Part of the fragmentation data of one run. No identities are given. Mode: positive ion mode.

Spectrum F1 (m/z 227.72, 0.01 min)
[210.134;15, 209.083;100, 200.166;9, 199.012;8, 194.976;8, 192.071;15, 191.131;36, 184.006;16, 172.049;10, 169.144;9, 149.120;9, 140.163;10, 114.136;9, 82.957;16]

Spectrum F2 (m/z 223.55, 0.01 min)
[210.762;18, 205.007;100, 195.055;13, 187.199;15, 181.064;14, 177.019;46, 168.053;35, 165.155;16, 153.084;23, 149.003;11, 139.138;9, 135.140;17, 121.039;11, 107.033;18]

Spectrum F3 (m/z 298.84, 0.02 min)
[292.843;33, 281.235;42, 280.103;40, 271.118;53, 265.968;100, 261.170;46, 253.036;24, 248.299;19, 230.012;27, 211.810;23, 208.854;30, 175.040;31, 172.987;76, 139.117;20]

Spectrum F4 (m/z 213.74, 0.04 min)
[195.137;11, 177.192;7, 171.208;4, 157.951;100, 143.149;3, 140.949;5]

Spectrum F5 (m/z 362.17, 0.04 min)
[334.266;100, 249.298;6, 231.086;18, 221.261;64, 213.265;11, 203.137;28, 189.097;5, 171.093;4, 163.141;3, 161.014;5, 157.096;8, 135.140;9, 121.050;7]

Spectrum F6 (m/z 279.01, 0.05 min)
[261.211;26, 237.010;4, 233.957;3, 232.929;8, 219.177;3, 204.800;100, 203.885;10, 180.832;4, 166.802;5, 149.103;14]

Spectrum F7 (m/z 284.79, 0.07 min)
[267.907;16, 267.096;68, 266.276;100, 261.707;95, 261.087;50, 249.208;13, 248.122;13, 243.203;16, 239.168;20, 223.024;29, 220.170;16, 219.224;14, 186.982;12, 125.059;18]

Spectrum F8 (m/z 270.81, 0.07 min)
[253.034;100, 252.071;86, 242.178;17, 229.181;17, 227.891;18, 225.146;16, 224.277;19, 215.142;13, 212.781;46, 209.158;16, 197.166;18, 162.826;27, 127.034;21, 95.044;15]

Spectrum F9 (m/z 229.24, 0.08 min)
[211.004;38, 208.957;7, 206.898;7, 202.845;7, 201.063;29, 187.936;11, 187.074;14, 183.069;9, 169.168;9, 159.174;9, 151.020;100, 148.996;7, 135.127;16, 105.072;21]

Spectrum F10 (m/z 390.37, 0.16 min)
[371.933;81, 370.316;39, 362.052;29, 357.298;36, 354.248;17, 277.301;93, 259.115;99, 241.242;34, 231.234;18, 224.223;100, 213.214;47, 204.094;21, 160.939;17, 154.830;32]

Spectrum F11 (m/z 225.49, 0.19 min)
[223.245;9, 207.038;100, 202.781;21, 200.928;16, 198.184;9, 197.047;18, 189.059;18, 179.094;24, 169.041;15, 137.001;13, 125.138;8, 123.120;12, 110.969;7, 109.079;19]

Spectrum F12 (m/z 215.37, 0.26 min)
[201.809;4, 198.048;9, 197.089;59, 191.909;6, 188.235;4, 182.930;5, 173.170;37, 170.964;4, 168.853;8, 158.871;100, 157.916;52, 153.181;4, 145.163;7, 141.067;7]

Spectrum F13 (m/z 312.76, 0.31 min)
[295.332;39, 294.166;43, 289.879;87, 289.242;100, 284.110;16, 266.159;26, 252.958;16, 252.309;22, 206.183;18, 204.786;22, 195.954;19, 183.221;20, 149.114;17, 90.951;16]

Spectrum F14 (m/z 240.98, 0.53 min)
[224.064;44, 223.141;53, 217.258;18, 212.200;21, 209.047;47, 204.955;100, 203.091;8, 198.229;6, 192.932;8, 170.135;3, 135.099;6, 125.981;4, 120.008;5]

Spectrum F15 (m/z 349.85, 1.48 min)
[347.796;4, 343.224;7, 341.226;9, 340.417;3, 337.203;7, 332.708;100, 331.866;8, 331.004;9, 327.141;7, 326.252;12, 257.263;3, 222.223;4]

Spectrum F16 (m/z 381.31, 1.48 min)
[373.333;100, 362.140;50, 360.012;54, 358.139;69, 357.432;78, 355.803;45, 355.159;71, 349.318;95, 341.044;54, 312.114;65, 308.881;58, 302.783;45, 274.833;52, 215.216;59]

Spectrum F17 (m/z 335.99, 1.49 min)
[330.964;18, 330.160;35, 323.393;34, 318.098;29, 317.112;34, 314.180;17, 312.705;100, 311.735;23, 306.227;22, 305.114;20, 303.873;22, 276.236;33, 263.123;16, 255.233;39]

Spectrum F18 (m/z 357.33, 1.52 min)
[342.005;5, 339.056;54, 328.718;15, 297.989;13, 286.078;9, 268.127;7, 254.144;100, 242.059;4, 239.219;5, 225.140;8, 224.102;6, 223.161;5, 156.189;4]

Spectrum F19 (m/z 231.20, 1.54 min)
[219.801;23, 213.081;40, 202.899;100, 201.897;9, 198.988;31, 189.129;12, 172.071;36, 167.097;79, 160.848;5, 153.928;11, 143.080;7, 129.983;35, 125.938;27, 84.103;14]

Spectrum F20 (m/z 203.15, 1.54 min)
[157.024;11, 144.067;100, 143.090;16]

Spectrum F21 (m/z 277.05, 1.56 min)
[261.294;7, 259.179;29, 246.986;4, 245.054;100, 230.781;47, 216.922;19, 212.874;5, 211.071;5, 201.053;18, 187.189;8, 185.140;13, 174.992;7, 165.024;4, 115.121;7]

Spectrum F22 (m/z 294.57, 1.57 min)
[286.812;21, 283.147;31, 281.170;16, 277.022;26, 276.048;91, 275.212;51, 265.055;23, 262.044;48, 257.961;100, 251.770;28, 244.784;17, 236.144;19, 235.024;30, 233.733;25]

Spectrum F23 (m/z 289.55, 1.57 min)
[275.161;5, 274.060;100, 271.099;7, 243.043;4, 231.265;3, 230.135;73, 221.092;6, 212.111;6, 186.022;13]

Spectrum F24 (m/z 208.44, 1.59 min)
[205.786;41, 204.994;34, 203.872;77, 198.790;19, 198.012;43, 193.110;25, 189.089;21, 186.951;35, 182.849;25, 180.976;24, 180.020;100, 167.083;26, 127.992;22, 80.995;20]

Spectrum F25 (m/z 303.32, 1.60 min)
[285.106;16, 274.285;9, 273.095;8, 271.085;8, 257.218;28, 244.054;36, 216.007;31, 198.072;23, 180.169;11, 148.112;100, 132.088;19, 130.040;80, 102.031;41, 97.117;20]

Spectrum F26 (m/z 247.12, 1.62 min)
[241.125;16, 239.732;5, 238.014;4, 232.795;4, 229.029;5, 223.797;100, 223.149;11, 218.759;12, 215.037;8, 201.237;4, 189.077;6]

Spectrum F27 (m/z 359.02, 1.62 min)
[341.055;63, 340.013;26, 330.783;14, 327.101;24, 315.113;10, 299.104;24, 287.324;9, 283.070;8, 269.062;8, 256.153;11, 255.164;100, 254.148;32, 226.174;9, 225.027;8]

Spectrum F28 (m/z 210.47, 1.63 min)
[204.872;100, 200.839;60, 200.092;29, 193.009;17, 192.017;20, 186.976;33, 184.980;13, 183.003;27, 182.098;12, 180.216;13, 166.986;12, 164.057;19, 156.149;16, 150.093;13]

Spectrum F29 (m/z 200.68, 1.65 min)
[194.857;15, 183.131;20, 182.055;54, 172.081;100, 170.080;26, 169.141;43, 168.057;47, 157.094;24, 154.118;84, 141.171;30, 140.090;32, 136.090;53, 83.021;59, 80.996;59]

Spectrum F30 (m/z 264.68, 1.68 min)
[255.133;39, 246.951;17, 245.888;100, 241.860;24, 235.779;22, 232.052;31, 228.263;15, 222.751;55, 218.227;27, 207.164;42, 204.938;31, 196.988;14, 117.086;15, 82.998;20]

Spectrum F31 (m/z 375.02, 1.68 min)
[357.054;26, 356.130;15, 346.972;8, 346.335;6, 343.120;62, 342.056;16, 317.183;10, 315.023;6, 314.109;4, 310.973;100]

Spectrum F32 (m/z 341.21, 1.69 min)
[325.308;4, 324.152;4, 323.086;14, 312.748;5, 309.007;100, 304.927;4, 281.097;8, 277.016;22, 249.026;4, 229.129;6, 196.982;42, 166.938;22]

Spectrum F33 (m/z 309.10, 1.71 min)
[291.132;9, 290.295;6, 280.971;10, 280.222;7, 276.977;36, 273.235;6, 262.075;6, 249.315;3, 213.885;3, 196.999;100, 166.993;6, 165.192;5, 135.006;7]

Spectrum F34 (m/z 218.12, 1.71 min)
[212.754;100, 208.943;7, 207.783;6, 205.841;7, 204.973;5, 200.166;15, 194.918;3, 194.179;6, 190.095;27, 186.136;13, 176.148;6, 158.173;7]

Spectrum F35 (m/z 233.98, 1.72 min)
[216.199;44, 214.993;23, 205.996;10, 190.239;38, 189.160;100, 188.181;40, 187.133;82, 175.140;9, 174.113;63, 172.079;24, 154.071;19, 146.055;9, 136.104;13, 114.117;89]

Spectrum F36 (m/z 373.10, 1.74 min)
[355.018;43, 353.973;5, 343.670;12, 341.021;100, 330.902;4, 327.040;6, 313.049;21, 309.114;22, 300.151;3, 281.023;6, 199.050;6]

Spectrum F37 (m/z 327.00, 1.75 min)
[320.900;22, 316.009;31, 315.085;40, 308.880;100, 305.133;22, 302.670;25, 297.299;95, 296.171;40, 294.910;33, 281.074;67, 277.020;21, 270.300;16, 183.210;17, 167.127;25]

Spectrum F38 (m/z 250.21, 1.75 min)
[241.091;20, 231.987;75, 218.228;33, 203.943;19, 190.073;60, 176.175;16, 164.133;77, 162.127;17, 145.024;37, 144.056;100, 136.112;11, 119.111;12, 88.994;62, 87.053;30]

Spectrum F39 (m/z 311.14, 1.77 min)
[296.372;7, 293.176;100, 290.880;6, 286.842;5, 282.988;18, 282.257;9, 281.245;6, 265.139;7, 256.294;7, 254.718;7, 253.109;9, 252.248;4, 184.951;21, 167.133;14]

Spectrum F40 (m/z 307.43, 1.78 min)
[303.848;21, 300.280;29, 298.710;23, 292.347;44, 289.040;100, 275.964;28, 271.118;29, 270.024;43, 267.066;23, 262.896;22, 252.997;21, 250.115;20, 247.096;29, 173.815;22]

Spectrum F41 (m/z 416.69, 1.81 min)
[414.410;26, 405.426;14, 401.853;15, 398.135;100, 393.103;14, 390.823;12, 388.181;47, 387.333;18, 385.889;19, 380.107;25, 370.081;20, 344.720;14, 343.073;15, 340.040;14]

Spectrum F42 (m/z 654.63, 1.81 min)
[645.696;16, 641.393;15, 636.037;100, 635.133;22, 626.085;25, 625.227;21, 624.199;21, 622.058;23, 617.948;46, 617.085;21, 613.775;19, 612.865;18, 608.207;27, 607.566;18]

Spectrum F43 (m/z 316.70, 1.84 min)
[310.273;18, 306.881;33, 299.037;31, 298.098;100, 296.995;15, 288.754;51, 287.852;42, 286.956;25, 284.143;35, 272.980;13, 256.949;21, 255.901;13, 244.878;13, 228.801;12]

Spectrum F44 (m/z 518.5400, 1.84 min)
[508.839;29, 501.832;39, 500.549;67, 499.757;100, 498.740;38, 495.075;31, 492.971;36, 489.461;73, 488.298;25, 486.144;48, 472.972;34, 471.775;35, 457.990;37, 446.247;48]

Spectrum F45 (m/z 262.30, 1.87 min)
[253.021;36, 250.236;11, 246.066;31, 244.032;100, 238.761;10, 233.897;47, 233.114;16, 230.066;11, 216.115;38, 204.050;25, 202.035;24, 190.134;9, 136.142;26, 117.114;12]

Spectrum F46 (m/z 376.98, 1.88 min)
[359.215;69, 358.338;42, 357.391;9, 345.086;100, 344.063;54, 339.960;10, 331.060;15, 330.108;13, 327.104;25, 317.057;21, 313.227;16, 312.050;79, 311.051;14, 214.941;9]

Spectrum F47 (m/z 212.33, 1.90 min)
[202.820;100, 201.924;35, 200.768;15, 195.089;17, 183.978;15, 183.216;9, 170.939;23, 169.889;5, 167.102;12, 158.817;5, 156.802;49, 155.875;5, 146.963;10, 129.005;11]

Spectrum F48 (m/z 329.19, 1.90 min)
[327.143;4, 319.963;4, 311.056;100, 300.879;17, 300.130;13, 299.129;19, 297.068;5, 283.031;19, 270.201;6, 268.921;6, 267.208;6, 185.077;11, 183.120;3, 167.107;11]

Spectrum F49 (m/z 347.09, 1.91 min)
[345.312;4, 329.044;100, 328.375;25, 319.032;11, 317.882;4, 316.842;5, 311.193;39, 308.094;4, 303.086;11, 287.097;14, 286.325;3, 284.965;3, 203.089;4, 185.046;5]

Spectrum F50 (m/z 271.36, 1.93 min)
[262.177;11, 253.058;100, 243.172;19, 242.270;15, 241.040;11, 235.068;12, 233.026;10, 228.075;12, 227.016;29, 225.195;30, 210.987;33, 207.184;17, 162.980;13, 126.904;11]

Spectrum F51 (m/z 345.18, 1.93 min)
[335.819;7, 330.806;8, 327.010;100, 315.265;8, 313.162;19, 309.074;32, 299.272;16, 287.110;8, 286.198;30, 285.199;27, 241.115;11, 240.258;7, 201.041;11, 170.944;20]

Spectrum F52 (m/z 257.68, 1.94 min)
[248.177;25, 246.987;17, 246.075;35, 245.213;17, 241.214;22, 240.086;33, 239.070;100, 234.771;22, 233.748;53, 228.144;18, 225.031;18, 197.981;28, 155.028;43, 111.919;15]

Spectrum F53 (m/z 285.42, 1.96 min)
[273.717;16, 271.093;17, 270.023;100, 267.005;59, 259.725;16, 258.781;34, 257.784;20, 255.209;15, 241.013;46, 231.809;19, 230.772;55, 229.977;28, 226.199;49, 197.155;28]

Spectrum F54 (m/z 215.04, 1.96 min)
[204.770;29, 204.005;10, 202.831;7, 202.161;3, 200.171;3, 197.082;16, 187.083;18, 183.034;100, 169.056;6, 158.958;10, 155.016;3]

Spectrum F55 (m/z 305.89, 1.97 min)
[288.076;93, 287.091;100, 277.958;21, 276.998;33, 276.213;18, 274.262;22, 269.001;22, 260.234;17, 246.092;25, 245.041;26, 241.149;17, 189.110;38, 174.032;65, 172.180;21]

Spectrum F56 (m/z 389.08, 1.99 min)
[379.700;8, 376.370;5, 374.670;8, 373.383;8, 371.136;43, 360.664;48, 359.933;24, 359.226;9, 357.045;100, 356.259;27, 342.974;20, 328.928;13, 328.120;19, 325.367;7]

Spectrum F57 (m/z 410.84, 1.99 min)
[393.147;89, 392.186;67, 391.439;31, 382.820;69, 382.198;100, 380.710;26, 379.950;19, 378.092;52, 374.936;23, 374.216;38, 351.017;23, 304.863;31, 298.756;21, 266.041;21]

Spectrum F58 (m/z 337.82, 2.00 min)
[336.184;28, 329.130;25, 328.142;53, 326.912;26, 320.126;41, 319.085;100, 309.761;37, 307.337;42, 301.054;83, 297.829;28, 282.710;35, 278.284;34, 275.145;29, 256.120;32]

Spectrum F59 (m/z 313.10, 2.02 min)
[298.021;9, 295.060;19, 294.353;3, 281.085;6, 277.047;11, 254.093;100, 237.048;5, 225.069;4, 201.115;16, 192.048;6, 183.038;7, 168.086;4]

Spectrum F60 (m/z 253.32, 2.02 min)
[235.197;27, 224.834;28, 220.806;7, 207.116;100, 189.051;12, 179.226;11, 165.144;20, 161.166;9, 151.090;6, 149.115;36, 147.081;12, 137.134;6, 133.133;8, 121.116;8]

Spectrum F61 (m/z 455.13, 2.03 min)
[437.064;100, 436.389;17, 425.121;8, 422.903;8, 419.245;8, 408.977;13, 329.088;56, 328.105;23, 326.945;7, 311.166;61, 310.307;33, 309.234;8, 293.159;11, 283.166;7]

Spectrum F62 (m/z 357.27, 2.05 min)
[342.060;6, 339.194;15, 328.838;13, 327.908;4, 298.080;12, 293.258;5, 286.205;10, 268.049;7, 254.119;100, 242.083;5, 239.268;4, 225.251;7, 224.143;6, 223.137;4]

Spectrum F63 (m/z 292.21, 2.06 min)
[282.836;4, 273.943;100, 268.799;3, 248.800;4, 246.170;77, 228.209;24, 190.093;13, 176.125;3, 144.043;8, 130.125;12, 117.058;46, 99.026;19]

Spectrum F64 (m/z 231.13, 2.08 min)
[213.130;52, 202.827;100, 201.916;9, 199.126;63, 189.222;10, 185.163;27, 172.199;72, 167.070;82, 154.004;10, 146.998;12, 130.168;37, 126.136;36, 96.952;12, 75.978;31]

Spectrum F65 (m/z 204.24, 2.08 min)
[195.836;5, 194.894;6, 187.023;3, 186.111;21, 180.964;5, 176.128;16, 158.114;100, 156.822;6, 148.142;6, 143.880;10]

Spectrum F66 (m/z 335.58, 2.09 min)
[326.098;71, 320.228;61, 316.784;100, 313.344;52, 306.715;45, 303.154;76, 302.031;43, 299.777;63, 299.097;54, 289.729;42, 289.028;43, 263.193;51, 259.079;51, 215.956;41]

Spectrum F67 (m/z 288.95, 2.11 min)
[274.268;100, 271.077;17, 270.275;16, 259.910;6, 243.045;15, 242.204;11, 230.098;56, 228.273;12, 221.155;5, 212.121;8, 186.095;12, 176.095;6, 130.060;7, 110.108;6]

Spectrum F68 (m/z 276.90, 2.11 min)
[267.227;40, 266.190;26, 259.149;44, 258.217;56, 253.763;21, 248.838;50, 248.062;100, 245.209;22, 230.182;25, 217.136;31, 216.216;27, 166.146;26, 164.986;40, 134.981;35]

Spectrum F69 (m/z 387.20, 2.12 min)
[377.805;6, 370.032;5, 369.064;100, 358.720;8, 358.038;14, 355.134;26, 351.250;6, 341.089;10, 329.120;23, 327.253;6, 324.047;5, 311.141;9, 272.105;13, 224.975;5]

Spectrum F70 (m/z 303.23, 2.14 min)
[285.240;11, 274.224;25, 273.315;11, 257.307;60, 244.144;22, 216.050;21, 198.985;5, 198.191;11, 180.212;6, 148.118;100, 132.156;14, 130.046;76, 102.000;35, 97.059;14]

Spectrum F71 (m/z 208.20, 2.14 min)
[148.981;47, 130.993;100, 103.039;14]

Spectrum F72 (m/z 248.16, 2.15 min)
[230.056;100, 220.061;7, 212.026;4, 202.049;8, 188.131;6, 186.062;4, 184.018;22, 174.132;6, 146.184;11]

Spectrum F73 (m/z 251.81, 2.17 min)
[250.278;10, 249.233;7, 243.015;16, 234.110;48, 233.040;100, 223.968;12, 222.866;26, 222.017;8, 220.136;13, 205.083;8, 190.908;9, 175.087;7, 137.142;45, 135.996;20]

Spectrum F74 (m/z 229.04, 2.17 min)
[218.812;16, 218.109;13, 211.067;67, 202.900;23, 201.013;14, 197.030;9, 193.086;10, 185.179;14, 183.231;24, 151.083;41, 143.098;28, 135.041;14, 116.076;100, 105.008;9]

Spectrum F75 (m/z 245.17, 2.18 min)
[243.293;14, 229.838;21, 227.109;24, 226.179;11, 221.800;43, 217.063;74, 214.215;12, 212.975;100, 199.187;52, 188.113;19, 186.216;31, 157.158;42, 129.922;17, 112.070;37]

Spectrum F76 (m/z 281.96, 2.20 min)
[264.163;8, 237.994;48, 222.185;4, 206.941;51, 206.004;100, 195.095;5, 194.062;52, 180.134;5, 161.993;7, 98.011;4]

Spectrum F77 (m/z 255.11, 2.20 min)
[248.838;19, 246.169;32, 241.865;44, 239.889;17, 237.014;73, 231.909;100, 231.128;23, 226.972;16, 225.041;40, 209.239;48, 195.008;27, 171.037;15, 149.078;46, 95.103;16]

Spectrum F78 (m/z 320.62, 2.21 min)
[311.038;25, 303.116;30, 302.155;81, 296.891;21, 292.063;17, 290.106;16, 289.186;16, 288.137;59, 283.728;19, 276.007;43, 274.241;23, 260.055;18, 244.934;29, 159.076;100]

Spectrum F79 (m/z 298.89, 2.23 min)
[288.741;23, 287.690;27, 284.111;17, 281.016;100, 279.982;33, 270.951;29, 269.788;19, 267.194;15, 240.218;48, 239.127;20, 238.066;16, 226.166;15, 185.088;17, 136.006;59]

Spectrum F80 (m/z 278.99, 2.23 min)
[272.696;13, 269.719;17, 268.743;19, 266.220;13, 261.175;100, 260.285;52, 247.061;20, 220.066;74, 209.091;16, 204.947;41, 192.140;32, 173.906;34, 131.113;12, 105.121;16]

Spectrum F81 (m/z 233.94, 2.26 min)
[232.099;13, 229.839;10, 220.136;10, 217.205;41, 211.084;12, 206.812;13, 201.945;17, 200.248;7, 191.973;11, 191.061;10, 189.086;45, 174.220;34, 136.153;34, 105.043;100]

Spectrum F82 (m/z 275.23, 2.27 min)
[257.128;46, 246.852;79, 246.166;20, 245.019;9, 243.042;11, 239.036;10, 231.200;87, 229.119;100, 217.030;8, 216.028;13, 213.180;32, 198.200;11, 188.150;15, 102.135;12]

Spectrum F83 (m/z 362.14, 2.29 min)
[344.224;100, 334.230;95, 330.201;84, 318.082;16, 316.382;33, 312.132;28, 302.109;21, 298.264;24, 231.200;24, 221.279;52, 213.214;18, 203.260;46, 147.160;29, 132.104;35]

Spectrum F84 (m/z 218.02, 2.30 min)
[209.024;34, 201.141;82, 200.149;100, 194.942;64, 190.073;70, 186.100;39, 176.824;20, 172.120;32, 159.150;16, 158.093;31, 129.889;24, 102.113;14, 99.955;18, 83.068;33]

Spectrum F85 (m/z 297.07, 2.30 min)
[294.076;15, 286.755;13, 285.709;10, 279.079;100, 273.832;9, 273.206;21, 269.215;11, 265.140;33, 261.161;16, 252.260;11, 247.242;20, 237.154;13, 221.156;36, 210.225;13]

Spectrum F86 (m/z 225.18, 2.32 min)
[220.760;10, 216.183;20, 213.156;12, 207.204;100, 201.195;17, 199.865;6, 197.039;9, 189.029;30, 181.174;32, 178.998;16, 167.213;10, 165.178;23, 123.136;6, 97.046;7]

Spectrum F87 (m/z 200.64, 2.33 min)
[190.222;25, 186.060;43, 185.095;37, 183.222;36, 182.103;87, 172.997;100, 172.167;90, 168.184;86, 155.125;25, 154.134;41, 141.077;37, 140.147;45, 130.172;38, 122.844;25]

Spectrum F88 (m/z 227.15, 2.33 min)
[221.127;6, 215.193;23, 209.104;100, 203.807;8, 199.009;16, 195.116;6, 191.039;25, 183.059;14, 171.081;10, 159.142;6, 150.953;6, 133.127;7, 129.066;5, 109.129;6]

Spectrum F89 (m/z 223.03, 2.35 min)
[214.025;17, 213.023;18, 210.942;11, 205.084;84, 195.224;21, 190.955;7, 181.133;11, 177.004;29, 163.089;18, 160.952;10, 149.106;8, 139.121;18, 137.155;100, 96.995;8]

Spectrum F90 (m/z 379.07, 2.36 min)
[361.178;28, 360.188;12, 347.213;100, 343.036;4, 334.770;5]

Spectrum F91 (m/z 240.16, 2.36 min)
[236.755;38, 235.766;11, 233.730;25, 229.765;100, 228.951;10, 227.788;19, 222.014;44, 216.906;79, 211.865;13, 204.067;16, 194.099;18, 180.197;11, 170.864;11, 160.142;45]

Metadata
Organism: Okeania lorea
Acquired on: LTQ Advantage Max spectrometer
Study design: Cyanobacterial samples identified as Okeania lorea were analysed by LC-MS/MS for GNPS molecular networking.
Method: LTQ Advantage Max
Title: Cyanobacteria, Okeania lorea
